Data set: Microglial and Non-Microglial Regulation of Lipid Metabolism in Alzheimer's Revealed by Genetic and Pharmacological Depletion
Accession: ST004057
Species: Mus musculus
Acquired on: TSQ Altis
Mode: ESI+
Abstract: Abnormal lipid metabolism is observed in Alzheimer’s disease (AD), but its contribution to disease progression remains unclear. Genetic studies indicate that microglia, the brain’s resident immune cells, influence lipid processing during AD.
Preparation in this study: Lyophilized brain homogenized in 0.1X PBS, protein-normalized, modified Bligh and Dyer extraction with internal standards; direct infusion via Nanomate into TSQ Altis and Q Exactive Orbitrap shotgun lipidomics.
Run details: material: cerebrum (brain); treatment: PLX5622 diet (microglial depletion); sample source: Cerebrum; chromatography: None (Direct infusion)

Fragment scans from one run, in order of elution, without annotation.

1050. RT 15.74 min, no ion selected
502.2513 24, 516.2666 33, 653.4504 19, 680.4865 100, 681.4323 32, 737.5801 18, 738.5837 17, 739.5037 12, 740.5618 32, 741.5685 13, 766.5386 86, 767.5798 33, 768.5664 17, 788.5264 15, 794.5977 19, 812.5309 20, 813.5363 11, 840.5017 17

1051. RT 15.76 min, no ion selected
502.2982 20, 516.2645 25, 530.2573 12, 653.4514 20, 680.4225 100, 681.3858 40, 737.5382 22, 740.5211 45, 741.5663 14, 766.5225 93, 767.5411 43, 768.5522 15, 782.5525 13, 788.5342 17, 793.5813 14, 794.6216 21, 812.4511 23, 816.5764 16

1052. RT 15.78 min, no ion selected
502.2520 18, 516.3113 31, 653.4633 16, 680.5295 100, 681.4092 26, 737.6302 17, 740.5090 43, 741.5144 15, 766.5965 85, 767.5642 35, 768.5766 19, 782.5276 13, 788.5458 15, 793.5434 12, 794.5714 20, 812.5619 17, 816.5475 18, 832.5411 13

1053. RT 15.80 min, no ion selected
502.2075 21, 516.2417 37, 653.4530 17, 680.4919 100, 681.5076 41, 737.6145 18, 738.5162 17, 740.5672 43, 741.5286 13, 766.5449 82, 767.5403 35, 768.5859 21, 782.5064 12, 788.5076 19, 794.6082 27, 812.5006 18, 816.5870 15, 832.5752 12

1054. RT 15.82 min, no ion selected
502.2679 16, 516.2646 34, 653.5621 19, 680.4218 100, 681.4322 35, 737.5778 23, 740.5457 40, 741.5011 12, 766.5181 90, 767.5455 42, 768.5624 23, 782.5013 11, 792.5648 11, 794.6017 30, 812.4874 22, 816.5364 14, 817.5542 12, 840.6036 16

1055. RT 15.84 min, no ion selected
502.2481 23, 516.2731 28, 653.4706 18, 680.5246 100, 681.4344 28, 682.4457 15, 737.5654 17, 738.5804 15, 740.5348 28, 741.5345 12, 766.5400 95, 767.5146 41, 768.5575 17, 788.5889 14, 794.5469 28, 812.5208 12, 817.5621 12, 832.5706 16

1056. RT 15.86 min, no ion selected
502.2681 16, 516.2712 31, 653.4396 16, 680.4006 100, 681.4247 33, 737.6408 19, 739.5433 14, 740.5297 33, 766.5604 84, 767.5375 40, 768.6171 11, 788.5065 13, 792.5629 13, 794.5919 21, 795.5408 12, 812.5275 22, 816.5311 14, 840.5076 11

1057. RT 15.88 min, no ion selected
502.2478 18, 516.2899 37, 530.3564 15, 653.4656 20, 680.3981 100, 681.4368 45, 737.5717 18, 738.5801 20, 740.5184 40, 766.5591 94, 767.5864 36, 768.5762 23, 782.5232 13, 788.5206 22, 794.5891 20, 812.5230 20, 816.5496 15, 840.5135 16

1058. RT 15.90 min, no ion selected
502.2283 16, 516.2817 29, 653.4652 15, 680.4853 100, 681.4144 26, 737.5552 17, 738.5690 10, 740.5262 28, 741.5547 10, 766.5313 75, 767.5341 35, 768.6053 12, 788.5386 13, 794.6010 16, 795.5468 11, 812.5146 21, 816.5489 12, 840.5109 10

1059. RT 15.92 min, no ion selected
502.2660 14, 516.2747 30, 528.2567 12, 653.4602 14, 680.5109 100, 681.4130 35, 696.4205 11, 737.6376 24, 740.5908 29, 741.5381 11, 766.5491 83, 767.5488 33, 768.5594 16, 788.6110 15, 792.5875 13, 794.6454 15, 812.4975 16, 816.5337 16

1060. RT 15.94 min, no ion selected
502.2600 20, 516.3693 43, 653.4498 22, 680.4199 100, 681.4648 29, 737.5506 20, 738.5566 12, 740.5645 29, 741.5599 17, 766.5427 84, 767.5588 35, 768.5551 24, 782.5264 14, 788.5189 16, 794.6208 18, 812.4583 16, 813.5081 14, 816.5956 13

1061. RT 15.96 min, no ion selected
502.2421 19, 516.2612 27, 528.3288 14, 653.4679 17, 680.4184 100, 681.4411 30, 737.5679 20, 738.5549 14, 740.6403 36, 741.5617 16, 766.5463 89, 767.5480 36, 768.5837 16, 788.5400 14, 794.5895 24, 795.6122 13, 812.5525 12, 840.5580 13
